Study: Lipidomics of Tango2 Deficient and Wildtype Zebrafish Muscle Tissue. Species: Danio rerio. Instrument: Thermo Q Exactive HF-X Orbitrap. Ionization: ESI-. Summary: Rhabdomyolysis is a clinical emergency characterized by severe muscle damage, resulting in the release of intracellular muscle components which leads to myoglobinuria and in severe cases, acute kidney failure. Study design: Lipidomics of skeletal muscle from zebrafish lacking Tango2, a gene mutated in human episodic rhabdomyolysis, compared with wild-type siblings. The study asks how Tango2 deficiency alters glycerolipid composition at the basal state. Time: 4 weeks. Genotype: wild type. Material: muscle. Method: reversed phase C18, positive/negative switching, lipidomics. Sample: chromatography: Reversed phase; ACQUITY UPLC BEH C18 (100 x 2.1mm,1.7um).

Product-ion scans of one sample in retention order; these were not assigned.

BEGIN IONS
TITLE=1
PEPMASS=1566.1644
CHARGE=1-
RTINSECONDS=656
108.138 5
115.698 6
158.460 5
169.282 5
255.234 62
269.249 79
279.229 7
281.249 100
283.266 38
301.710 8
303.231 8
329.248 38
597.004 5
703.793 10
703.911 6
732.556 20
758.578 19
792.560 11
END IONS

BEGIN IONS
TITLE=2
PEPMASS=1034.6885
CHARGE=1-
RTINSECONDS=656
78.958 15
87.892 6
168.043 8
224.069 7
283.245 44
284.129 7
327.233 100
439.358 77
664.438 15
703.806 15
974.665 9
END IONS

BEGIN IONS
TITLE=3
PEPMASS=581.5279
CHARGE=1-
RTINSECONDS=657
60.937 23
60.940 20
108.882 13
169.133 13
215.033 87
215.060 100
297.290 18
365.859 14
END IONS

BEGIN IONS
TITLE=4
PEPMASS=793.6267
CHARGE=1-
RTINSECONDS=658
55.999 4
60.936 7
60.939 4
78.958 100
140.011 7
168.043 58
255.233 53
256.237 31
269.249 44
270.253 28
283.265 14
284.269 12
329.248 12
330.253 14
472.498 4
702.700 6
733.551 4
793.624 23
END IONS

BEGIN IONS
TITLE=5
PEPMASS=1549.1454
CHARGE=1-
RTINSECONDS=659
140.011 10
160.615 4
196.038 7
225.698 4
229.195 8
267.267 12
283.243 37
284.245 10
301.658 16
327.193 7
327.234 100
328.236 32
331.631 5
446.303 12
447.306 5
464.313 36
465.318 9
608.379 4
701.827 7
774.543 21
775.548 23
1444.060 5
END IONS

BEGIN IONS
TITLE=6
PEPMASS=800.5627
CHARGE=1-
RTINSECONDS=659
59.013 12
60.941 27
78.958 44
87.919 9
100.855 9
128.032 9
140.011 20
196.037 18
229.197 15
283.244 56
307.261 10
327.233 100
350.279 15
472.325 11
490.331 30
495.218 10
517.909 10
702.881 13
END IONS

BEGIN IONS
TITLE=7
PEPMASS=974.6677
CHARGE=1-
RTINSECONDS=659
78.958 30
81.076 6
135.117 8
168.043 24
224.069 15
229.198 10
283.244 56
327.233 100
387.939 8
439.359 98
664.440 12
702.896 14
754.851 9
END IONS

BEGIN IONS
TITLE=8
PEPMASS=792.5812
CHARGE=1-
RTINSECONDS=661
60.938 7
60.941 6
78.958 6
202.984 4
224.068 5
241.219 9
255.233 100
269.249 70
283.265 20
329.249 10
422.930 4
741.495 5
END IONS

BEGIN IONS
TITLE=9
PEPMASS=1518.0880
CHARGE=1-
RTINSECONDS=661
140.011 8
196.038 5
279.233 100
280.237 14
281.246 8
283.232 4
283.262 32
284.266 7
301.714 4
327.233 30
446.303 8
464.316 11
710.187 5
710.331 6
742.547 6
774.553 9
END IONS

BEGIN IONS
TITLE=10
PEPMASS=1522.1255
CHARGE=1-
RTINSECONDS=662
140.012 12
196.038 11
215.133 21
215.159 35
229.196 13
267.269 7
279.234 4
280.236 5
283.242 43
327.193 6
327.234 100
329.248 6
446.304 15
464.316 42
774.549 35
END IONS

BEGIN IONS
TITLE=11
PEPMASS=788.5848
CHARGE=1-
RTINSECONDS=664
60.940 7
78.958 13
89.023 4
152.995 7
168.043 4
255.234 6
281.249 100
283.265 9
329.249 5
702.374 5
END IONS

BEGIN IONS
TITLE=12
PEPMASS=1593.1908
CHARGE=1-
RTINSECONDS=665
224.068 4
255.232 5
267.231 8
269.249 44
270.250 9
281.249 100
282.253 21
283.262 8
355.264 4
758.574 15
759.581 15
END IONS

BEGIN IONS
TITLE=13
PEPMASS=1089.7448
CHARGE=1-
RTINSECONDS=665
83.013 11
85.029 4
87.008 67
89.024 6
100.040 8
113.024 11
126.055 12
138.055 6
142.051 14
150.055 4
154.051 5
170.046 7
290.089 100
701.532 4
998.932 4
1089.742 10
END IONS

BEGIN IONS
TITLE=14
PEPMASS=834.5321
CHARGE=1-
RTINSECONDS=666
60.941 7
78.958 26
152.995 47
283.265 100
327.234 8
419.257 17
437.268 6
701.603 4
END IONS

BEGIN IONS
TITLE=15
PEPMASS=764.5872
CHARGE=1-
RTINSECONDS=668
60.936 5
78.958 9
255.233 100
329.250 9
466.331 6
704.570 10
END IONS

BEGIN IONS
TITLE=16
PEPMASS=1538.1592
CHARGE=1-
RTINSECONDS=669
140.012 12
196.038 10
231.211 6
255.233 10
279.233 4
281.247 6
283.265 100
284.268 8
285.259 19
329.249 95
330.251 8
466.325 5
480.310 12
504.665 4
710.108 9
792.557 18
END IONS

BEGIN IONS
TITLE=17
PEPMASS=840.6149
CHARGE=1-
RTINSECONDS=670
59.013 13
60.918 6
60.939 13
78.958 11
259.244 8
301.709 15
303.234 100
309.296 6
408.134 6
494.367 18
535.201 7
695.539 7
701.685 8
780.598 10
END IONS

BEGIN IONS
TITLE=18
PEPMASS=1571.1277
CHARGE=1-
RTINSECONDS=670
115.187 8
140.011 20
140.584 10
159.054 9
209.913 9
257.505 9
268.941 8
283.267 88
284.267 31
285.259 24
286.262 11
327.231 33
329.249 100
330.250 34
349.273 26
350.280 11
480.312 12
498.539 11
660.865 10
710.477 17
793.567 14
END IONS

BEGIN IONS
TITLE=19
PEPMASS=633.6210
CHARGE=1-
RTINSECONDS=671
53.925 1
60.942 3
95.940 1
203.865 1
214.992 6
215.019 10
395.146 1
403.231 1
633.621 100
END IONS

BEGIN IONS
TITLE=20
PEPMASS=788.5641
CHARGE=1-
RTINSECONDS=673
59.013 100
59.016 15
60.940 17
71.013 38
78.958 54
89.023 83
101.023 28
113.023 15
119.034 16
121.101 10
140.011 11
152.995 25
168.080 8
179.056 15
196.037 14
281.248 53
281.286 26
283.240 27
283.266 33
327.233 67
329.248 11
382.335 43
419.258 11
431.004 10
478.332 30
483.523 10
701.503 19
750.189 9
END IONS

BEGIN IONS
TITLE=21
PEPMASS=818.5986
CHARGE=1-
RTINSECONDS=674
60.939 13
60.942 7
78.958 13
161.177 6
168.043 10
255.233 62
263.887 6
267.235 23
269.249 51
281.249 100
283.267 26
295.265 43
301.703 16
303.234 9
309.281 17
311.298 9
327.234 6
329.250 13
579.193 6
701.175 8
758.574 10
814.106 7
END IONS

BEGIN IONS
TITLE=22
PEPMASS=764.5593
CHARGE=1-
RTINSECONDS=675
60.945 7
78.958 13
140.011 4
196.039 5
253.254 6
255.234 26
285.258 4
301.219 6
303.232 7
329.250 9
331.265 100
432.288 5
450.301 10
704.569 5
706.372 6
706.492 7
END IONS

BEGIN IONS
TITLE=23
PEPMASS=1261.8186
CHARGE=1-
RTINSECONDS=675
87.008 49
98.061 4
100.039 5
101.024 6
108.045 4
109.029 4
112.040 5
113.024 10
126.055 9
138.056 5
142.051 9
150.056 4
154.051 5
290.089 100
301.707 12
706.607 6
END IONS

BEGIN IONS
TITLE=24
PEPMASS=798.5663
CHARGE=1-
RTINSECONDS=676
60.942 5
78.958 7
140.011 7
196.038 4
269.249 10
281.250 16
283.265 43
309.281 5
335.260 100
349.276 17
END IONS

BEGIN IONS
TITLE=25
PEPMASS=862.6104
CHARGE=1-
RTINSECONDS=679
60.939 41
60.942 100
119.136 35
186.870 41
213.014 71
223.903 41
759.488 47
END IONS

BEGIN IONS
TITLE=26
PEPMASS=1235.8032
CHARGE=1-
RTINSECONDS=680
87.008 48
89.023 5
98.060 4
100.039 5
101.024 7
113.024 6
126.055 11
138.056 7
142.050 11
290.053 5
290.089 100
1235.818 11
END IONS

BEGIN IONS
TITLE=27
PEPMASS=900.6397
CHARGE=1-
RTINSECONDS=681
78.958 8
91.860 8
112.985 73
281.250 17
283.265 53
349.275 100
433.016 8
481.762 7
711.800 27
END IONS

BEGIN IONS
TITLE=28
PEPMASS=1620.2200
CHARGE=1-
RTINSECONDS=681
168.043 6
255.233 53
281.249 100
283.265 42
309.281 46
772.589 33
END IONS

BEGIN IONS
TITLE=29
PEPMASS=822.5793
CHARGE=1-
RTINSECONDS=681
60.940 10
61.987 9
78.958 23
152.995 7
168.042 11
224.070 6
255.233 56
269.249 14
275.202 5
281.249 100
283.265 48
301.705 9
303.235 15
309.280 44
311.297 9
331.269 7
344.416 4
372.211 4
428.430 5
536.506 4
570.795 5
701.902 7
772.586 11
END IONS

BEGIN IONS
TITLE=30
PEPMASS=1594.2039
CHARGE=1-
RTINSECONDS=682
168.043 6
224.068 5
255.233 100
281.249 73
283.265 66
309.281 15
508.340 5
746.574 20
772.587 23
END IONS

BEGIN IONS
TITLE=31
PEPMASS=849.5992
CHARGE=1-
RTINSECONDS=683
60.940 5
61.987 100
281.249 7
301.706 4
310.285 4
END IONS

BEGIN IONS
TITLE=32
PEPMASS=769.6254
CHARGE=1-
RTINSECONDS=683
60.941 5
78.958 100
168.043 72
769.624 33
END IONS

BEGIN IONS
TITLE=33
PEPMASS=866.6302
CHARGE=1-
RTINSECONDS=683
60.937 27
78.958 14
81.110 9
285.258 27
301.214 12
301.708 26
309.098 10
322.874 10
329.249 100
399.075 11
494.363 18
702.092 23
806.618 12
END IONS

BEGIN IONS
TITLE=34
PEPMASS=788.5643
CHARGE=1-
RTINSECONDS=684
59.013 14
60.942 15
78.958 53
140.011 21
152.995 30
196.038 19
281.249 25
281.285 14
283.242 36
283.268 34
327.233 100
460.319 20
478.332 19
701.526 16
END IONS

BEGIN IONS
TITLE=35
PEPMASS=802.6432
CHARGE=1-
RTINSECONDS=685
59.013 100
60.941 17
71.013 40
78.958 16
89.023 86
89.113 7
101.023 26
113.023 18
119.034 29
279.234 12
281.250 21
281.286 12
301.706 17
311.277 9
355.265 69
365.943 8
382.333 30
396.347 7
439.773 7
464.317 13
588.776 8
702.614 17
END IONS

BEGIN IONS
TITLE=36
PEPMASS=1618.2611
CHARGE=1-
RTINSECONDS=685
168.043 84
206.277 6
251.019 6
281.249 46
282.251 9
283.264 17
702.069 8
769.624 100
770.631 80
END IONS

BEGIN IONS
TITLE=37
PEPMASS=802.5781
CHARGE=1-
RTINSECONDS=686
59.013 100
60.941 16
71.013 40
78.958 23
89.024 86
101.023 38
113.024 13
114.951 8
119.034 21
147.984 10
179.057 9
196.038 10
281.249 21
281.285 17
311.276 14
329.250 12
355.265 67
382.332 35
457.552 8
464.316 13
466.425 8
702.019 14
END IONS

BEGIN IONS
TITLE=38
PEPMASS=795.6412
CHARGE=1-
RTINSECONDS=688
78.958 100
168.043 68
283.265 5
331.264 5
332.269 6
795.641 26
END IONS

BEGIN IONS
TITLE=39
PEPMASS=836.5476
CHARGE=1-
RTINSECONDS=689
60.943 5
78.958 32
152.995 49
255.234 12
256.237 12
283.265 100
284.269 6
301.709 7
329.248 8
419.256 19
437.269 10
702.519 5
END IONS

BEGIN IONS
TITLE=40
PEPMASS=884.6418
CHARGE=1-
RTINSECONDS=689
78.958 7
81.941 7
96.959 17
97.011 21
180.921 6
240.951 6
255.235 8
279.233 100
281.250 27
307.266 15
309.281 13
335.296 9
337.312 40
585.503 6
711.392 17
711.539 10
END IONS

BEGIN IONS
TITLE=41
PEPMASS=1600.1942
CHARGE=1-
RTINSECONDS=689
283.265 35
349.275 100
812.584 8
END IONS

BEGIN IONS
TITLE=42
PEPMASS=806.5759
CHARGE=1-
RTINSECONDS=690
59.013 8
60.940 12
60.944 12
78.958 22
140.011 9
155.883 7
168.043 7
196.038 10
255.233 100
256.835 7
283.264 41
285.260 24
297.280 86
318.379 6
329.249 65
346.761 6
350.747 5
400.757 6
703.027 8
END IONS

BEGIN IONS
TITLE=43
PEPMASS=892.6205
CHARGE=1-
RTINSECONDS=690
89.024 7
96.959 88
642.068 6
702.953 11
703.078 12
892.625 100
END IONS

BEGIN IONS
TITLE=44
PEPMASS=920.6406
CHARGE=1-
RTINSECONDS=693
270.967 14
283.245 32
325.312 100
327.233 63
400.758 13
702.182 30
END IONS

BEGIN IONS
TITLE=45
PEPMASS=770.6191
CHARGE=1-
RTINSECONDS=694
59.013 7
78.958 13
89.023 5
140.011 7
281.249 100
309.280 77
END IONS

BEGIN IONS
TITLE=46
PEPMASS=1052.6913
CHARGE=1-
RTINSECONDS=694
78.958 21
120.932 9
168.043 13
224.069 11
283.243 50
327.233 100
437.394 9
467.389 52
692.469 12
701.676 18
1010.813 9
END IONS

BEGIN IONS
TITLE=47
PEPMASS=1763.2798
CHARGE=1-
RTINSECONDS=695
281.249 100
282.252 18
283.265 35
284.269 7
744.559 10
745.559 5
END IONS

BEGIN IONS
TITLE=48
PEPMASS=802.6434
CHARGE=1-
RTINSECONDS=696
59.013 93
60.941 20
60.945 7
71.013 40
74.955 7
78.958 14
89.023 100
101.024 41
113.023 19
113.088 8
119.034 34
179.056 9
255.234 15
279.235 20
281.249 88
283.265 27
295.302 14
301.710 16
312.218 7
327.235 8
364.343 9
391.871 8
395.171 9
395.230 8
396.348 43
702.033 15
702.154 10
END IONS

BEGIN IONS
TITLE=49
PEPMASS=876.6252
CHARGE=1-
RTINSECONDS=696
60.947 17
78.958 10
95.951 7
96.959 96
168.041 7
279.234 11
281.249 12
354.924 6
531.765 7
635.706 6
709.294 11
709.439 11
876.627 100
END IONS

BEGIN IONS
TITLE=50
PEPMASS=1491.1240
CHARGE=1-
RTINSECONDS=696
140.011 4
281.249 100
282.253 25
283.265 34
284.268 11
744.560 6
745.567 9
END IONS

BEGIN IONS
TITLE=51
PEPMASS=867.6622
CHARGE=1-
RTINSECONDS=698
60.941 8
78.958 100
114.847 5
168.043 80
702.143 6
807.642 58
END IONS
